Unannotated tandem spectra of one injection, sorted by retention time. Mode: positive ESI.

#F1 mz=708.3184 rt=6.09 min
strong (>30%): 381.127 648.297 708.323
medium (5-30%): 182.117 183.115 327.215 433.130 484.537 588.280 589.297 629.347 649.305 651.294 692.635

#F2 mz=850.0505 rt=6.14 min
strong (>30%): 807.999
medium (5-30%): 278.216 406.134 408.978 415.112 424.282 462.146 480.045 511.282 532.367 633.418 651.304 711.867 809.023

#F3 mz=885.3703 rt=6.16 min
strong (>30%): 825.353 885.365
medium (5-30%): 176.100 202.042 214.905 228.103 324.196 408.247 437.127 466.300 691.141 765.333 826.378 846.473

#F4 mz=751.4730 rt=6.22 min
strong (>30%): 184.074 425.337 437.337
medium (5-30%): 209.141 287.136 303.099 408.310 426.338 487.147 552.241 558.304 589.411 748.356 748.448

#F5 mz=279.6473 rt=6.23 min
strong (>30%): 240.098
medium (5-30%): 173.153 181.022 192.961 201.044 241.099 241.175 276.050

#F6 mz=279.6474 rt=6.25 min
strong (>30%): 181.024 240.101
medium (5-30%): 183.149 221.076 224.102 231.096 232.041 241.116 241.162 246.047 259.043 259.080 259.152 277.212

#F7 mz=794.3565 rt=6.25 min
strong (>30%): 734.333 794.353
medium (5-30%): 292.206 293.210 372.148 596.874 614.307 674.328 675.310 681.383 683.179 735.328 736.336 791.489

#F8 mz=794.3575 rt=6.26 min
strong (>30%): 734.335 794.355
medium (5-30%): 201.131 210.017 273.095 283.023 430.255 523.451 546.828 674.309 680.692 735.341 739.192 791.435

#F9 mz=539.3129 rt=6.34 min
strong (>30%): 483.248
medium (5-30%): 337.193 337.278 484.254 539.306
weak (<5%): 179.107 289.128 319.196 413.342 439.219 502.339 508.255 510.297 537.298

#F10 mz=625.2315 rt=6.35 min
strong (>30%): 565.214 566.217 622.022 625.227
medium (5-30%): 284.138 287.078 292.017 325.200 474.980 520.213 566.269 567.213 622.415 623.323

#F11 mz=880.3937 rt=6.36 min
strong (>30%): 820.366 880.390
medium (5-30%): 495.662 582.284 639.639 821.367 822.405
weak (<5%): 442.334 472.137 475.200 528.716 603.521 700.342 760.348

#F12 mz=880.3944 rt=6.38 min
strong (>30%): 880.392
medium (5-30%): 213.074 277.143 323.193 380.241 483.249 513.241 531.987 600.480 696.388 760.365 820.375 821.347 821.401

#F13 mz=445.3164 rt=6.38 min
strong (>30%): 445.313
medium (5-30%): 168.088 177.161 195.111 199.148 255.089 284.938 285.220 303.214 351.269 355.080 360.230 407.393 443.044

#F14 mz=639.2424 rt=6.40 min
strong (>30%): 238.175 554.213 561.206 562.213 579.245 589.206 621.228 622.243 639.249
medium (5-30%): 394.239 509.181 563.228 565.211 590.209

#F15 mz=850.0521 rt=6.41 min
strong (>30%): 808.002
medium (5-30%): 221.129 273.189 276.197 330.196 505.330 525.090 554.671 575.508 591.172 700.276 771.337 809.006 816.822

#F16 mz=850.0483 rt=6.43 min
strong (>30%): 808.003
medium (5-30%): 203.136 218.124 327.147 338.157 409.170 472.353 501.226 575.496 585.290 634.207 713.452 809.006 847.442

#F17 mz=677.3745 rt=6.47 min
strong (>30%): 677.371
medium (5-30%): 243.121 275.202 313.089 318.068 353.100 385.166 401.085 492.943 515.304 558.244 558.447 625.170 674.418

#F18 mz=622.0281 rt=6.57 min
strong (>30%): 622.025
medium (5-30%): 175.115 196.085 211.093 313.277 317.113 319.180 352.228 363.213 411.264 540.003 565.348 587.350 620.429

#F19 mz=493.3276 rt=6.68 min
strong (>30%): 493.323
medium (5-30%): 220.098 234.153 243.065 271.199 294.166 297.270 317.241 351.332 371.337 420.293 439.024 475.338 490.367

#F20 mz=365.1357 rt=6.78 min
strong (>30%): 365.137
medium (5-30%): 171.113 197.141 218.866 221.138 221.832 229.087 253.071 259.095 271.168 275.111 300.997 349.322 360.182

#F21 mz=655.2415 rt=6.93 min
strong (>30%): 509.179 568.229 569.238 655.237
medium (5-30%): 492.202 519.199 524.242 525.254 551.251 552.228 555.222 583.256 595.218 653.425

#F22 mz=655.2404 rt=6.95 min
strong (>30%): 509.180 568.228 569.223 655.241
medium (5-30%): 520.195 551.232 570.227 578.247 595.216 595.265 599.396 609.228 612.259 639.383

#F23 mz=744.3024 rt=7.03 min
strong (>30%): 492.251 520.245 521.250 591.260 592.264
medium (5-30%): 460.229 505.221 506.225 519.239 531.244 532.243 559.231 593.271 744.298

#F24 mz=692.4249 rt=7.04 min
strong (>30%): 692.424
medium (5-30%): 209.180 273.108 311.151 339.089 380.242 421.274 453.203 537.240 579.340 640.356 675.474 688.442 689.278

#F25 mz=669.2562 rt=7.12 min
strong (>30%): 184.072 533.216 565.241 566.252 582.247 593.273 609.230 610.247 651.249 653.300 669.255
medium (5-30%): 583.250 623.244 652.255

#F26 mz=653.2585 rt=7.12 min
strong (>30%): 575.232 576.226 603.217 622.228 635.242 651.410 653.259
medium (5-30%): 543.193 543.214 544.190 565.250 599.249 621.219 636.253

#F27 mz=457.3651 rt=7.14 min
strong (>30%): 457.364
medium (5-30%): 203.180 205.126 207.173 231.174 271.151 285.223 289.224 303.233 401.311 439.373 455.236 455.284 455.354

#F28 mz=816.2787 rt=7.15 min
strong (>30%): 309.075
medium (5-30%): 215.037 291.063 292.073 310.078 321.080 399.124
weak (<5%): 400.122 525.184

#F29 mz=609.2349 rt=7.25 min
strong (>30%): 549.211 550.219 551.224 609.238
medium (5-30%): 275.201 324.247 431.333 478.199 494.373 503.208 511.243 533.214 538.250 579.330

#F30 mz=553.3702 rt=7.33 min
strong (>30%): 553.372
medium (5-30%): 184.082 212.097 213.120 320.119 335.215 376.087 379.132 381.670 396.254 428.353 451.277 518.268 551.353

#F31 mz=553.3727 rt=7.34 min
strong (>30%): 551.358 553.365
medium (5-30%): 175.073 184.074 189.162 201.167 211.060 223.986 329.231 331.246 365.091 390.253 525.336 538.389

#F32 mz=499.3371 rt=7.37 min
strong (>30%): 497.329 499.336
medium (5-30%): 189.095 229.194 249.174 251.132 276.183 282.281 332.096 351.254 383.223 434.247 437.312 443.802

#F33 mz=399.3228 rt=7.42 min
strong (>30%): 203.178 337.209 396.324 397.331
medium (5-30%): 178.170 183.111 221.186 256.266 271.082 276.118 287.204 293.225 340.357 379.317

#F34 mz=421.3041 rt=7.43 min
strong (>30%): 421.301
medium (5-30%): 189.172 201.170 211.146 241.183 255.134 264.050 283.177 287.062 321.246 343.203 365.255 404.042 405.361

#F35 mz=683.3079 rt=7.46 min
strong (>30%): 683.305
medium (5-30%): 249.167 407.255 427.073 453.364 521.250 581.214 609.268 610.294 623.284 624.293 644.389 655.429 681.399

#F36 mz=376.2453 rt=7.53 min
strong (>30%): 264.120 316.223 376.242
medium (5-30%): 234.134 238.103 247.047 265.004 298.044 310.219 317.231 342.320 343.180 368.350 369.894

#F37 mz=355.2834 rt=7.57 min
strong (>30%): 355.281
medium (5-30%): 182.120 189.191 217.053 217.141 224.112 271.091 272.737 283.989 285.114 314.209 339.222 349.207 353.212

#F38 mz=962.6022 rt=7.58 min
strong (>30%): 962.600
medium (5-30%): 317.858 320.151 365.237 372.224 461.972 468.361 507.303 638.467 658.686 701.298 812.503 907.369 959.505

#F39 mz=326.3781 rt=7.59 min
strong (>30%): 326.382
medium (5-30%): 186.223 187.229 188.827 201.163 238.151 261.086 264.073

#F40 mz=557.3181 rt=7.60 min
strong (>30%): 521.342 522.346
medium (5-30%): 216.188 242.946 308.151 349.245 411.248 463.255 474.683 503.334 504.344 521.540 555.360 555.400

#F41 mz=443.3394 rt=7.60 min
strong (>30%): 443.333
medium (5-30%): 193.160 219.208 227.179 233.153 247.137 261.129 270.948 297.277 336.207 423.364 425.310 427.375 441.328

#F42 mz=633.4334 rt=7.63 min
strong (>30%): 633.431
medium (5-30%): 185.098 235.151 258.190 260.163 320.183 461.195 463.206 511.206 514.330 574.336 578.742 592.290 631.418

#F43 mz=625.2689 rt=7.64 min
strong (>30%): 413.381 552.235 552.275 553.227 575.227 579.280 580.307 581.315 582.320 589.246 590.243 607.250 623.279 623.418

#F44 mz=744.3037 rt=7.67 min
strong (>30%): 520.242 531.242 591.259 592.265
medium (5-30%): 461.240 492.250 505.236 515.241 519.240 521.248 559.232 560.229 685.281 744.302

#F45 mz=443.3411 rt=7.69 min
strong (>30%): 185.131 197.087 213.129 219.184 221.232 237.162 259.241 285.192 291.212 325.313 335.176 350.346 369.187 409.362

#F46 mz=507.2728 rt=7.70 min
strong (>30%): 507.270
medium (5-30%): 182.098 197.131 267.207
weak (<5%): 196.107 250.120 276.158 299.077 300.082 319.171 349.156 350.970 402.323 413.218

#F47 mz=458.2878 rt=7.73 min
strong (>30%): 458.286
medium (5-30%): 175.153 189.168 199.146 213.130 230.170 236.154 249.177 253.159 261.072 272.234 293.174 398.255 423.333

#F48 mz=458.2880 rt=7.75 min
strong (>30%): 458.295
medium (5-30%): 185.134 189.162 195.012 199.143 205.174 213.068 217.199 233.160 257.224 301.135 337.204 369.879 439.357

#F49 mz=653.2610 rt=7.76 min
strong (>30%): 566.252 567.259 593.244
medium (5-30%): 329.216 494.222 549.258 551.227 565.240 568.246 568.281 575.229 576.231 594.241 653.262

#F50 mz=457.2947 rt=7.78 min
strong (>30%): 457.291
medium (5-30%): 177.166 179.086 181.096 190.168 191.099 213.072 253.162 270.126 324.081 345.175 348.142 441.336 455.337

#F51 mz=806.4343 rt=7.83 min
strong (>30%): 746.406 806.430
medium (5-30%): 182.087 184.074 228.027 303.239 312.193 439.885 468.334 566.357 567.378 602.417 621.456 766.315

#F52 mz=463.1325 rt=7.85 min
strong (>30%): 225.043 281.051 299.065
medium (5-30%): 201.165 223.067 227.136 227.179 243.112 285.014 367.258 407.317 420.383 429.225 445.366

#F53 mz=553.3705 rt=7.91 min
strong (>30%): 551.344 553.373
medium (5-30%): 185.085 249.170 285.001 367.332 426.137 426.288 441.796 457.270 467.308 483.323 496.324 538.388

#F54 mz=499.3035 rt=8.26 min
strong (>30%): 499.303
medium (5-30%): 170.107 177.090 181.123 182.125 213.139 219.138 236.131 249.151 253.183 324.201 497.300
weak (<5%): 187.075 225.087

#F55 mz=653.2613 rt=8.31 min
strong (>30%): 490.197 566.251 567.261 605.244 651.281
medium (5-30%): 491.204 568.257 591.254 593.258 594.236 619.448 625.261 626.273 653.269

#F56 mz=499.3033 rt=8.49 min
strong (>30%): 499.301
medium (5-30%): 335.215
weak (<5%): 190.118 197.101 207.107 207.217 254.136 270.125 301.252 313.241 336.228 423.337 451.342 497.357

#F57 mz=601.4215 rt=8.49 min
strong (>30%): 209.137 257.062 389.264 393.170 447.293 481.353 505.332 521.394 543.377 561.364 598.526 599.416
medium (5-30%): 540.389 563.389

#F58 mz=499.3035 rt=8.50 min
strong (>30%): 499.303
medium (5-30%): 335.219 423.328 481.330 483.346 497.359
weak (<5%): 190.173 203.155 234.114 235.118 323.276 343.248 390.186 496.489

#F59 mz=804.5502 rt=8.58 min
strong (>30%): 184.071 599.502 621.485 622.484 745.478 746.473 747.474 804.556
medium (5-30%): 178.058 373.227 375.213 550.498 600.513 802.497

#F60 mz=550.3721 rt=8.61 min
strong (>30%): 225.045 258.150 262.142 276.159 304.154 332.222 378.233 468.862 495.311 508.289 550.375
medium (5-30%): 373.094 379.223 548.526

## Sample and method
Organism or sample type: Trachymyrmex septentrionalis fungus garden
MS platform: maXis
Material: fungus garden
Method: C18 reversed phase, ESI, maXis Q-TOF
Extract: dichloromethane/methanol
Data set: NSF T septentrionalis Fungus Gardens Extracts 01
